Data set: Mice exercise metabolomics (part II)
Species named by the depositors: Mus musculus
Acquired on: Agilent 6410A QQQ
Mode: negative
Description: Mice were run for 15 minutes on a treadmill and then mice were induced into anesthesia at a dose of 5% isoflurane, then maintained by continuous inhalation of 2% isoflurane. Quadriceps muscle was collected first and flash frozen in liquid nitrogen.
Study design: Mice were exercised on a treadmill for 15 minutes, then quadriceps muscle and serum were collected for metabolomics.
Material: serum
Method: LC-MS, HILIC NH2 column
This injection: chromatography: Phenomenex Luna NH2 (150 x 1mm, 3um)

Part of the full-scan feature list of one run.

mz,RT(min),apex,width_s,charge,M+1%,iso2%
250.041,8.87,1.2e3,18,-,-,-
705.991,8.87,1.1e3,34,-,-,-
170.835,8.87,1.0e3,33,-,-,-
250.044,8.89,1.0e3,7,-,-,-
262.063,8.89,1.0e3,36,-,-,-
326.025,8.94,9.4e2,8,-,-,-
968.005,8.94,8.2e2,55,-,-,-
341.033,8.96,8.1e2,13,-,-,-
159.846,8.97,8.6e2,29,-,-,-
347.090,9.02,1.2e3,13,-,-,-
136.935,9.02,9.5e2,20,-,-,-
487.292,9.02,7.7e2,43,-,-,-
194.909,9.04,1.3e3,7,-,-,-
347.094,9.06,8.7e2,10,-,-,-
171.140,9.07,2.2e3,154,-,-,-
329.093,9.07,1.1e3,18,-,-,-
209.937,9.11,1.3e3,32,-,-,-
230.988,9.12,1.8e3,64,-,-,-
280.985,9.12,9.8e2,35,-,-,-
211.065,9.12,9.7e2,24,-,-,-
172.831,9.14,8.1e2,16,-,-,-
325.022,9.16,2.5e3,48,-,-,-
256.238,9.16,1.7e3,107,-,-,-
277.052,9.17,9.2e2,15,-,-,-
227.103,9.19,1.2e3,11,-,-,-
261.132,9.19,9.9e2,12,-,-,-
199.171,9.21,1.2e3,51,-,-,-
284.269,9.21,9.7e2,24,-,-,-
161.011,9.22,1.0e3,23,-,-,-
250.985,9.27,8.9e2,16,-,-,-
494.970,9.27,8.2e2,62,-,-,-
195.034,9.29,1.1e3,26,-,-,-
1040.044,9.31,1.4e3,13,-,-,-
199.174,9.31,8.6e2,7,-,-,-
288.911,9.32,1.8e3,78,-,-,-
327.019,9.32,1.1e3,24,-,-,-
241.219,9.32,9.0e2,84,-,-,-
341.034,9.32,8.0e2,16,-,-,-
233.926,9.34,8.7e2,17,-,-,-
330.082,9.36,1.4e3,42,-,-,-
209.069,9.36,1.1e3,30,-,-,-
347.093,9.41,1.2e3,15,-,-,-
325.021,9.42,2.1e3,15,-,-,-
336.898,9.44,8.7e2,30,-,-,-
136.937,9.46,8.7e2,10,-,-,-
209.936,9.47,1.4e3,42,-,-,-
136.894,9.51,1.2e3,76,-,-,-
332.918,9.51,1.2e3,27,-,-,-
288.068,9.51,1.1e3,56,-,-,-
259.921,9.51,1.0e3,11,-,-,-
257.927,9.51,1.0e3,6,-,-,-
164.838,9.51,7.9e2,70,-,-,-
317.090,9.51,7.8e2,8,-,-,-
330.921,9.52,2.6e3,17,-,-,-
331.106,9.52,1.4e3,86,-,-,-
365.031,9.52,1.3e3,21,1,37,-
227.203,9.52,1.3e3,83,-,-,-
330.976,9.52,1.1e3,65,-,-,-
144.069,9.52,8.4e2,26,-,-,-
312.910,9.54,2.1e3,95,1,29,55
199.171,9.54,9.6e2,21,-,-,-
284.268,9.54,9.5e2,14,-,-,-
331.919,9.54,9.1e2,15,-,-,-
159.848,9.54,8.6e2,12,-,-,-
389.025,9.54,7.7e2,8,-,-,-
326.029,9.56,1.3e3,25,-,-,-
271.157,9.56,1.2e3,19,-,-,-
356.995,9.56,9.4e2,29,-,-,-
334.148,9.56,8.2e2,58,-,-,-
121.030,9.57,1.0e3,53,-,-,-
170.834,9.57,9.5e2,47,-,-,-
257.924,9.59,9.8e2,6,-,-,-
330.082,9.61,1.6e3,35,-,-,-
250.043,9.61,1.5e3,58,-,-,-
195.036,9.61,1.0e3,25,-,-,-
487.292,9.61,9.3e2,39,-,-,-
1040.038,9.64,1.3e3,150,-,-,-
177.040,9.67,1.4e3,33,-,-,-
341.032,9.69,1.1e3,32,-,-,-
230.987,9.69,1.1e3,14,-,-,-
159.846,9.69,9.1e2,48,-,-,-
194.907,9.71,1.3e3,40,-,-,-
209.070,9.71,9.1e2,16,-,-,-
233.926,9.72,8.9e2,29,-,-,-
316.066,9.76,2.0e3,9,-,-,-
329.093,9.76,1.3e3,10,-,-,-
280.984,9.77,1.1e3,32,-,-,-
170.835,9.77,9.8e2,23,-,-,-
234.927,9.77,9.2e2,21,-,-,-
287.911,9.77,8.9e2,14,-,-,-
389.117,9.77,7.7e2,13,-,-,-
161.844,9.79,1.0e3,52,-,-,-
232.996,9.79,8.0e2,13,-,-,-
141.021,9.81,2.6e3,6,-,-,-
263.055,9.81,2.0e3,29,-,-,-
250.983,9.81,1.4e3,93,-,-,-
388.133,9.81,1.1e3,56,-,-,-
277.055,9.82,7.7e2,21,-,-,-
176.046,9.84,2.3e3,60,-,-,-
329.096,9.84,9.1e2,7,-,-,-
234.923,9.86,1.1e3,8,-,-,-
195.033,9.86,9.1e2,12,-,-,-
288.071,9.87,1.2e3,19,-,-,-
230.988,9.96,1.3e3,85,-,-,-
487.284,9.96,8.1e2,17,-,-,-
276.052,10.01,1.6e3,124,-,-,-
331.104,10.01,1.4e3,49,-,-,-
327.023,10.01,1.3e3,40,-,-,-
208.072,10.02,1.8e3,81,-,-,-
316.065,10.06,1.3e3,39,-,-,-
195.037,10.06,1.0e3,10,-,-,-
209.067,10.06,9.7e2,40,-,-,-
341.035,10.06,7.9e2,14,-,-,-
174.956,10.09,1.1e3,38,-,-,-
372.135,10.11,8.9e2,10,-,-,-
251.035,10.11,8.8e2,11,-,-,-
199.172,10.12,9.5e2,25,-,-,-
330.978,10.12,9.2e2,8,-,-,-
170.832,10.17,1.1e3,8,-,-,-
388.133,10.17,9.7e2,26,-,-,-
304.062,10.17,8.2e2,11,-,-,-
262.063,10.19,8.3e2,14,-,-,-
250.042,10.21,1.1e3,44,-,-,-
487.289,10.21,9.5e2,22,-,-,-
211.065,10.21,9.2e2,78,-,-,-
341.037,10.21,8.1e2,10,-,-,-
329.094,10.22,1.1e3,31,-,-,-
261.133,10.22,8.4e2,5,-,-,-
173.957,10.22,8.1e2,12,-,-,-
325.026,10.24,2.2e3,9,-,-,-
233.001,10.24,9.8e2,20,-,-,-
330.972,10.24,8.7e2,5,-,-,-
241.216,10.24,8.5e2,27,-,-,-
256.240,10.26,1.1e3,9,-,-,-
126.906,10.26,8.1e2,68,-,-,-
263.058,10.27,1.7e3,10,-,-,-
209.071,10.27,9.4e2,8,-,-,-
332.920,10.27,8.0e2,15,-,-,-
177.042,10.29,1.3e3,32,-,-,-
134.898,10.31,2.4e3,8,-,-,-
327.020,10.31,1.2e3,5,-,-,-
330.081,10.32,1.3e3,25,-,-,-
136.938,10.32,9.0e2,52,-,-,-
389.126,10.32,8.0e2,27,-,-,-
130.993,10.34,1.4e3,43,-,-,-
326.029,10.34,1.1e3,20,-,-,-
258.924,10.36,1.7e3,8,-,-,-
280.986,10.36,9.3e2,4,-,-,-
330.974,10.37,8.5e2,6,-,-,-
334.148,10.37,8.5e2,14,-,-,-
271.087,10.39,9.6e2,28,-,-,-
341.035,10.39,7.9e2,19,-,-,-
263.055,10.42,1.7e3,12,-,-,-
234.922,10.42,1.2e3,24,-,-,-
258.921,10.44,1.6e3,39,-,-,-
304.064,10.44,7.8e2,31,-,-,-
173.959,10.44,7.6e2,65,-,-,-
199.806,10.46,2.0e3,35,-,-,-
327.018,10.47,1.3e3,14,-,-,-
288.072,10.47,1.2e3,7,-,-,-
495.043,10.47,9.1e2,11,-,-,-
330.979,10.47,8.0e2,15,-,-,-
487.296,10.47,8.0e2,7,-,-,-
193.055,10.49,2.1e3,59,-,-,-
235.181,10.49,9.3e2,46,-,-,-
470.254,10.49,8.2e2,50,-,-,-
325.019,10.51,2.2e3,14,-,-,-
388.132,10.51,8.0e2,22,-,-,-
116.967,10.52,1.6e3,17,-,-,-
280.984,10.52,9.6e2,11,-,-,-
199.805,10.54,1.8e3,7,-,-,-
234.925,10.54,9.8e2,8,-,-,-
389.120,10.54,7.8e2,10,-,-,-
256.237,10.56,1.6e3,60,-,-,-
129.093,10.56,8.6e2,131,-,-,-
174.954,10.57,8.7e2,10,-,-,-
334.150,10.59,8.3e2,62,-,-,-
132.920,10.59,8.3e2,18,-,-,-
209.936,10.61,1.3e3,69,-,-,-
326.031,10.61,1.1e3,25,-,-,-
271.158,10.61,8.6e2,75,-,-,-
235.184,10.61,8.2e2,14,-,-,-
248.046,10.64,2.1e3,10,-,-,-
232.999,10.64,1.5e3,53,-,-,-
199.172,10.67,9.4e2,42,-,-,-
330.080,10.67,8.9e2,26,-,-,-
121.033,10.69,1.1e3,28,-,-,-
268.803,10.69,9.1e2,10,-,-,-
177.039,10.71,9.8e2,12,-,-,-
280.984,10.71,8.6e2,21,-,-,-
325.021,10.74,2.0e3,37,-,-,-
211.064,10.74,7.7e2,18,-,-,-
152.885,10.77,1.8e3,71,-,-,-
331.107,10.79,9.7e2,13,-,-,-
417.073,10.84,1.4e3,89,-,-,-
270.798,10.86,9.0e2,33,-,-,-
150.887,10.87,1.6e3,81,-,-,-
227.204,10.87,1.0e3,10,-,-,-
263.056,10.91,1.2e3,23,-,-,-
142.019,10.91,7.9e2,8,-,-,-
193.057,10.92,1.7e3,24,-,-,-
268.802,10.92,1.1e3,22,-,-,-
194.909,10.94,1.6e3,30,-,-,-
122.969,10.94,8.6e2,49,-,-,-
180.995,10.96,1.2e3,62,-,-,-
347.091,10.96,8.9e2,28,-,-,-
230.920,10.96,7.9e2,10,-,-,-
174.059,10.97,8.1e2,22,-,-,-
209.065,10.99,8.4e2,20,-,-,-
134.974,10.99,7.7e2,26,-,-,-
256.851,11.01,9.5e2,33,-,-,-
171.141,11.04,1.5e3,9,-,-,-
101.025,11.04,1.0e3,19,-,-,-
94.927,11.06,2.0e3,52,-,-,-
330.083,11.06,8.3e2,22,-,-,-
344.981,11.06,7.7e2,22,-,-,-
199.806,11.09,2.2e3,41,-,-,-
285.104,11.09,2.2e3,6,-,-,-
121.031,11.09,1.2e3,38,-,-,-
267.004,11.09,9.7e2,9,-,-,-
230.990,11.09,9.2e2,7,-,-,-
198.965,11.09,8.0e2,22,-,-,-
152.940,11.11,1.6e3,52,-,-,-
136.936,11.12,1.0e3,82,-,-,-
142.022,11.12,9.6e2,70,-,-,-
176.985,11.14,2.6e3,98,-,-,-
268.801,11.14,1.1e3,27,-,-,-
806.990,11.14,9.6e2,74,-,-,-
330.975,11.16,8.0e2,8,-,-,-
132.870,11.17,1.0e3,58,-,-,-
199.172,11.17,9.5e2,25,-,-,-
198.893,11.19,1.0e3,35,-,-,-
268.803,11.19,8.7e2,9,-,-,-
262.064,11.19,8.1e2,18,-,-,-
200.891,11.19,7.9e2,16,-,-,-
177.034,11.21,8.3e2,10,-,-,-
193.054,11.22,1.7e3,14,-,-,-
227.205,11.22,9.5e2,24,-,-,-
329.089,11.22,8.8e2,7,-,-,-
227.201,11.24,9.3e2,17,-,-,-
257.821,11.24,8.3e2,44,-,-,-
116.968,11.26,1.8e3,89,-,-,-
487.290,11.27,9.3e2,35,-,-,-
331.105,11.29,9.2e2,20,-,-,-
211.063,11.29,7.7e2,27,-,-,-
171.141,11.31,1.2e3,17,-,-,-
270.800,11.31,8.6e2,18,-,-,-
233.000,11.32,1.1e3,9,-,-,-
132.920,11.32,9.8e2,65,-,-,-
198.895,11.32,8.9e2,14,-,-,-
256.850,11.32,7.8e2,10,-,-,-
171.139,11.34,1.7e3,13,-,-,-
136.893,11.34,1.3e3,81,-,-,-
230.987,11.36,1.2e3,60,-,-,-
234.923,11.37,1.2e3,46,-,-,-
276.051,11.39,9.9e2,16,-,-,-
250.041,11.39,8.2e2,37,-,-,-
152.939,11.41,1.5e3,26,-,-,-
194.909,11.42,1.6e3,32,-,-,-
181.001,11.46,9.7e2,14,-,-,-
325.019,11.47,2.3e3,15,-,-,-
180.997,11.47,8.7e2,18,-,-,-
121.029,11.49,9.1e2,17,-,-,-
232.996,11.52,1.2e3,8,-,-,-
136.890,11.54,1.3e3,7,-,-,-
195.035,11.54,9.9e2,51,-,-,-
256.237,11.56,1.3e3,27,-,-,-
330.922,11.56,1.0e3,10,-,-,-
193.055,11.57,2.0e3,76,1,19,-
174.953,11.57,1.1e3,8,-,-,-
211.064,11.57,8.2e2,15,-,-,-
134.973,11.57,7.7e2,47,-,-,-
177.034,11.62,1.0e3,18,-,-,-
806.990,11.62,9.3e2,53,-,-,-
329.094,11.64,9.1e2,84,-,-,-
241.218,11.64,7.9e2,16,-,-,-
173.961,11.66,9.2e2,27,-,-,-
194.906,11.67,1.5e3,17,-,-,-
116.966,11.67,1.3e3,13,-,-,-
268.799,11.67,8.3e2,12,-,-,-
194.910,11.69,1.6e3,30,-,-,-
199.171,11.69,1.0e3,67,-,-,-
130.993,11.69,9.1e2,26,-,-,-
136.893,11.71,1.6e3,29,-,-,-
172.833,11.71,1.5e3,80,-,-,-
227.204,11.74,9.8e2,19,-,-,-
347.090,11.74,9.6e2,33,-,-,-
174.833,11.74,8.8e2,25,-,-,-
326.029,11.76,1.0e3,58,-,-,-
211.931,11.77,9.0e2,10,-,-,-
364.889,11.79,7.8e2,33,-,-,-
234.924,11.82,1.5e3,29,-,-,-
312.909,11.82,1.2e3,57,-,-,-
232.998,11.82,1.2e3,14,-,-,-
121.032,11.82,9.5e2,34,-,-,-
235.182,11.82,8.1e2,40,-,-,-
336.901,11.82,7.9e2,54,-,-,-
233.924,11.86,1.5e3,26,-,-,-
334.152,11.86,8.5e2,20,-,-,-
180.993,11.86,7.6e2,13,-,-,-
263.055,11.87,1.4e3,49,-,-,-
195.034,11.87,1.2e3,4,-,-,-
250.043,11.87,1.1e3,28,-,-,-
487.291,11.87,9.5e2,7,-,-,-
515.279,11.89,7.6e2,39,-,-,-
130.995,11.92,9.7e2,22,-,-,-
132.922,11.92,8.0e2,17,-,-,-
177.038,11.96,1.0e3,5,-,-,-
880.022,11.96,9.2e2,120,-,-,-
257.820,11.97,1.0e3,38,-,-,-
330.081,11.99,1.3e3,52,-,-,-
347.093,11.99,1.2e3,24,-,-,-
233.926,12.06,1.8e3,97,-,-,-
330.923,12.06,8.5e2,29,-,-,-
172.835,12.07,1.2e3,8,-,-,-
115.080,12.07,1.1e3,10,-,-,-
159.848,12.07,9.7e2,33,-,-,-
227.203,12.07,8.7e2,34,-,-,-
339.036,12.09,2.3e3,72,-,-,-
171.139,12.09,1.5e3,46,-,-,-
152.886,12.09,8.9e2,27,-,-,-
332.920,12.11,8.0e2,19,-,-,-
176.983,12.12,1.4e3,15,-,-,-
503.279,12.12,9.4e2,24,-,-,-
195.037,12.14,1.2e3,19,-,-,-
276.055,12.14,1.1e3,7,-,-,-
470.259,12.14,1.1e3,11,-,-,-
330.928,12.16,7.8e2,8,-,-,-
263.056,12.17,1.6e3,87,-,-,-
136.891,12.17,1.4e3,34,-,-,-
292.893,12.19,8.7e2,18,-,-,-
201.804,12.19,7.9e2,51,-,-,-
250.046,12.21,9.6e2,15,-,-,-
180.993,12.21,8.2e2,35,-,-,-
134.866,12.22,1.3e3,11,-,-,-
287.912,12.22,1.1e3,74,-,-,-
277.057,12.22,8.6e2,5,-,-,-
150.888,12.24,7.9e2,6,-,-,-
256.238,12.26,1.5e3,39,-,-,-
334.146,12.26,7.9e2,53,-,-,-
195.041,12.27,1.5e3,15,-,-,-
174.832,12.27,9.1e2,7,-,-,-
116.966,12.29,1.2e3,17,-,-,-
330.922,12.29,9.7e2,11,-,-,-
472.251,12.29,7.9e2,15,-,-,-
669.459,12.29,7.7e2,15,-,-,-
312.910,12.31,1.4e3,19,-,-,-
251.034,12.31,8.5e2,35,-,-,-
388.131,12.32,1.2e3,20,-,-,-
121.031,12.32,1.1e3,64,-,-,-
212.933,12.32,7.7e2,5,-,-,-
233.923,12.34,1.5e3,10,-,-,-
192.068,12.34,8.2e2,4,-,-,-
276.051,12.36,1.5e3,74,-,-,-
209.935,12.37,1.8e3,88,-,-,-
635.359,12.37,7.8e2,12,-,-,-
248.045,12.42,2.5e3,132,-,-,-
331.106,12.42,1.7e3,104,-,-,-
271.159,12.42,8.0e2,45,-,-,-
168.838,12.44,1.5e3,104,-,-,-
312.912,12.44,1.1e3,7,-,-,-
129.093,12.46,7.7e2,17,-,-,-
331.109,12.47,1.6e3,13,-,-,-
417.070,12.47,1.0e3,9,-,-,-
116.965,12.47,9.4e2,42,-,-,-
250.041,12.47,9.2e2,17,-,-,-
417.189,12.47,7.6e2,11,-,-,-
268.902,12.49,8.3e2,64,-,-,-
470.257,12.51,1.4e3,105,-,-,-
195.034,12.51,1.1e3,15,-,-,-
336.900,12.51,1.0e3,45,-,-,-
262.058,12.51,1.0e3,6,-,-,-
388.134,12.52,1.2e3,75,-,-,-
417.073,12.52,1.0e3,110,-,-,-
513.294,12.54,8.8e2,54,-,-,-
289.909,12.54,7.9e2,25,-,-,-
330.082,12.56,1.5e3,39,-,-,-
316.065,12.56,1.4e3,70,-,-,-
329.095,12.56,1.1e3,39,-,-,-
172.834,12.59,1.8e3,73,-,-,-
288.070,12.61,1.3e3,69,-,-,-
339.034,12.62,2.0e3,12,1,24,-
136.937,12.62,1.5e3,44,-,-,-
176.984,12.62,1.1e3,20,-,-,-
317.097,12.62,9.4e2,26,-,-,-
292.891,12.64,1.2e3,14,-,-,-
258.922,12.67,2.2e3,98,-,-,-
529.292,12.67,7.8e2,73,-,-,-
250.983,12.69,2.0e3,72,-,-,-
209.935,12.69,1.6e3,7,-,-,-
208.072,12.69,1.0e3,33,-,-,-
177.036,12.69,9.1e2,32,-,-,-
169.835,12.69,8.4e2,45,-,-,-
327.023,12.71,1.7e3,23,-,-,-
256.238,12.71,1.2e3,39,-,-,-
501.264,12.71,1.0e3,39,-,-,-
137.038,12.72,8.4e2,19,-,-,-
130.994,12.72,8.3e2,45,-,-,-
115.079,12.74,1.4e3,6,-,-,-
159.847,12.77,1.6e3,86,-,-,-
